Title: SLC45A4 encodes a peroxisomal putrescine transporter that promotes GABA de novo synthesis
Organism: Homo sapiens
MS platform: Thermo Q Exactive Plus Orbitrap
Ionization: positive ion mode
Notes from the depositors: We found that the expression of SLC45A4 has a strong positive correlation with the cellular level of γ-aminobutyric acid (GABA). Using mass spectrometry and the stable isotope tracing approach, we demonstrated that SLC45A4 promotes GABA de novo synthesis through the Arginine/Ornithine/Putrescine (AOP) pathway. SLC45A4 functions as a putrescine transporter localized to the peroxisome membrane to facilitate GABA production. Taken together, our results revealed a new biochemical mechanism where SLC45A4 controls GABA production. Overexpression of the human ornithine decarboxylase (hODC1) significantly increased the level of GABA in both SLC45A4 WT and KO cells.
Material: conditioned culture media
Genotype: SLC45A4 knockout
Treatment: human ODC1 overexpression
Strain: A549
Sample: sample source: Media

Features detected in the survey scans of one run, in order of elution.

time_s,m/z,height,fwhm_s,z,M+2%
377,710.891,8.1e4,5,-,-
377,231.120,7.5e4,8,-,-
377,269.209,6.6e4,6,-,-
377,257.136,6.5e4,3,-,-
377,177.134,1.9e5,4,-,-
377,241.116,1.5e5,10,-,-
377,263.985,7.1e4,10,-,-
377,308.933,5.4e4,3,-,-
378,422.885,1.2e5,8,-,-
378,157.084,1.0e5,12,-,-
378,313.235,8.7e4,10,-,-
378,465.267,6.9e4,4,-,-
378,361.184,5.3e4,2,-,-
378,323.002,5.0e4,7,-,-
378,792.893,5.0e4,2,-,-
378,462.904,1.8e5,8,-,-
378,265.177,1.8e5,35,-,-
378,237.967,1.2e5,13,-,-
378,286.126,1.0e5,10,-,-
378,617.886,8.1e4,6,-,-
378,654.829,5.2e4,4,-,-
378,509.293,5.1e4,3,-,-
378,180.087,4.8e4,36,-,-
378,546.886,1.1e5,8,-,-
379,570.848,7.1e4,6,-,-
379,249.001,5.3e4,2,-,-
379,400.903,1.9e5,7,-,-
379,524.904,1.7e5,6,-,-
379,252.928,1.6e5,6,-,-
379,599.854,1.5e5,18,-,-
379,402.882,1.4e5,7,-,-
379,241.973,1.2e5,14,-,-
379,484.885,1.1e5,6,-,-
379,464.883,1.0e5,7,-,-
379,486.865,9.4e4,8,-,-
379,92.037,8.9e4,163,-,-
379,228.121,8.6e4,5,-,-
379,620.885,8.5e4,6,-,-
379,248.170,7.5e4,11,-,-
379,360.924,7.3e4,6,-,-
379,377.215,6.0e4,8,-,-
379,187.094,5.2e4,7,-,-
379,134.118,4.6e4,35,-,-
379,144.927,1.6e5,21,-,-
379,187.078,1.4e5,2,-,-
379,358.918,1.3e5,8,-,-
379,274.936,1.2e5,9,-,-
379,212.936,1.2e5,8,-,-
379,215.978,8.6e4,10,-,-
379,273.095,8.2e4,9,-,-
379,315.178,7.5e4,7,-,-
379,345.988,6.5e4,5,-,-
379,304.008,6.1e4,7,-,-
379,128.908,5.5e4,4,-,-
379,87.067,4.5e4,2,-,-
380,323.929,7.0e4,13,-,-
380,340.882,1.3e5,8,-,-
380,229.962,8.0e4,16,-,-
380,632.847,7.6e4,5,-,-
380,115.123,6.8e4,9,-,-
380,274.171,4.7e4,5,-,-
380,382.906,4.4e4,3,-,-
380,282.118,4.0e4,4,-,-
380,302.974,1.5e5,11,-,-
380,548.865,9.6e4,7,-,-
380,213.110,5.5e4,7,-,-
380,380.875,5.1e4,3,-,-
380,204.220,3.9e4,2,-,-
381,526.883,1.1e5,8,-,-
381,333.152,9.6e4,16,-,-
381,160.181,7.6e4,38,-,-
381,155.964,1.7e5,30,-,-
381,112.112,9.3e4,38,-,-
381,123.100,5.4e4,34,-,-
381,181.170,1.2e5,26,-,-
381,345.911,4.9e4,10,-,-
381,185.165,4.0e4,8,-,-
382,89.054,4.0e4,5,-,-
382,94.066,4.3e4,33,-,-
382,290.853,5.6e4,12,-,-
383,239.947,8.8e4,16,-,-
383,78.956,3.7e4,3,-,-
383,319.136,1.0e5,9,-,-
383,286.942,5.4e4,15,-,-
383,253.924,5.0e4,14,-,-
383,363.163,5.0e4,6,-,-
383,215.223,4.4e4,24,-,-
384,129.139,1.4e5,28,-,-
384,224.881,8.7e4,19,-,-
384,104.959,8.6e4,4,-,-
384,152.203,8.1e4,37,-,-
384,223.008,5.0e4,15,-,-
384,275.110,1.5e5,16,-,-
384,279.939,4.4e4,11,-,-
386,591.938,5.6e4,5,-,-
386,138.066,3.8e4,3,-,-
387,263.997,4.8e4,25,-,-
389,119.086,4.7e4,15,-,-
389,184.889,1.7e5,32,-,-
389,155.082,5.0e4,45,-,-
